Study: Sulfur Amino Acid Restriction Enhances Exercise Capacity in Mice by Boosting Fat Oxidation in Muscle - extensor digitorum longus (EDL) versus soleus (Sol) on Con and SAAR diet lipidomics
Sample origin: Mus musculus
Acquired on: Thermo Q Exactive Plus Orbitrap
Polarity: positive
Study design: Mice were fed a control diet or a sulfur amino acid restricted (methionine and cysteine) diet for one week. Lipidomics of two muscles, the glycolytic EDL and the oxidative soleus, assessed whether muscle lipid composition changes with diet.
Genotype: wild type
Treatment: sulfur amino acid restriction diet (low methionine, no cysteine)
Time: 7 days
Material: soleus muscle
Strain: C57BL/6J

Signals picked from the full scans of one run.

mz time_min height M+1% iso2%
420.347 7.50 5.0e5 - -
418.331 7.50 4.6e5 - -
340.321 7.50 4.2e5 - -
964.714 7.50 3.7e5 - -
275.164 7.53 3.1e6 17 -
315.156 7.53 2.8e6 16 -
376.232 7.53 2.1e6 16 -
267.174 7.53 2.0e6 22 -
313.179 7.53 1.8e6 22 -
269.190 7.53 1.8e6 20 -
483.271 7.53 1.0e6 - -
366.263 7.53 8.5e5 - -
572.436 7.53 7.1e5 - -
380.279 7.53 6.5e5 - -
257.153 7.53 5.9e5 - -
419.242 7.53 3.9e5 - -
263.128 7.53 3.4e5 - -
331.226 7.53 3.3e5 - -
327.078 7.55 3.0e6 19 -
301.179 7.55 1.7e6 20 -
338.232 7.55 1.5e6 22 -
267.231 7.55 1.4e6 - -
309.326 7.55 1.3e6 - -
309.242 7.55 1.2e6 - -
362.268 7.55 1.0e6 - -
461.289 7.55 7.5e5 - -
307.094 7.55 6.6e5 - -
407.278 7.55 4.0e5 - -
331.130 7.55 3.7e5 - -
321.263 7.55 3.7e5 - -
324.261 7.55 3.6e5 - -
524.431 7.55 3.4e5 - -
325.273 7.57 2.2e6 20 -
327.159 7.57 1.6e6 - -
528.410 7.57 1.0e6 - -
425.325 7.57 9.5e5 - -
259.205 7.57 6.6e5 - -
343.224 7.57 5.8e5 - -
363.250 7.57 5.7e5 - -
344.185 7.57 5.5e5 - -
342.300 7.57 5.2e5 - -
436.239 7.57 4.5e5 - -
447.307 7.57 4.2e5 - -
370.331 7.57 3.9e5 - -
466.258 7.60 3.1e6 32 -
348.238 7.60 1.2e6 - -
263.200 7.60 1.0e6 - -
282.279 7.60 1.0e6 - -
335.258 7.60 8.8e5 - -
347.255 7.60 6.8e5 - -
325.179 7.60 6.4e5 - -
295.310 7.60 5.1e5 - -
288.253 7.60 5.0e5 - -
300.289 7.60 4.6e5 - -
397.295 7.60 4.4e5 - -
296.193 7.60 4.4e5 - -
738.390 7.60 4.2e5 - -
898.609 7.60 4.1e5 - -
317.151 7.60 3.6e5 - -
419.276 7.60 3.3e5 - -
471.214 7.60 3.3e5 - -
424.378 7.62 7.3e5 - -
427.268 7.62 4.2e5 - -
433.292 7.62 4.1e5 - -
346.258 7.62 3.1e5 - -
484.384 7.64 1.1e6 - -
251.237 7.64 7.2e5 - -
854.583 7.64 6.3e5 59 -
496.399 7.64 3.8e5 - -
436.378 7.64 3.7e5 - -
360.274 7.64 3.2e5 - -
421.293 7.64 3.2e5 - -
298.346 7.67 1.4e6 22 -
303.159 7.67 3.9e5 - -
371.221 7.67 3.7e5 - -
327.289 7.67 3.5e5 - -
442.258 7.69 2.7e6 31 -
371.326 7.69 2.1e6 23 -
277.216 7.69 1.3e6 - -
498.400 7.69 1.2e6 25 42
810.557 7.69 1.2e6 46 -
428.337 7.69 1.1e6 29 -
707.282 7.69 1.0e6 44 -
343.154 7.69 9.5e5 - -
366.336 7.69 6.5e5 - -
381.109 7.69 6.4e5 - -
468.308 7.69 5.2e5 - -
410.362 7.69 4.9e5 - -
268.263 7.69 4.3e5 - -
674.504 7.69 3.8e5 - -
360.180 7.69 3.1e5 - -
386.326 7.71 2.1e6 20 -
388.211 7.71 1.6e6 - -
440.358 7.71 1.2e6 - -
257.190 7.71 8.8e5 - -
319.262 7.71 8.6e5 - -
264.135 7.71 7.7e5 - -
413.229 7.71 6.7e5 - -
416.243 7.71 5.4e5 - -
512.394 7.71 4.3e5 - -
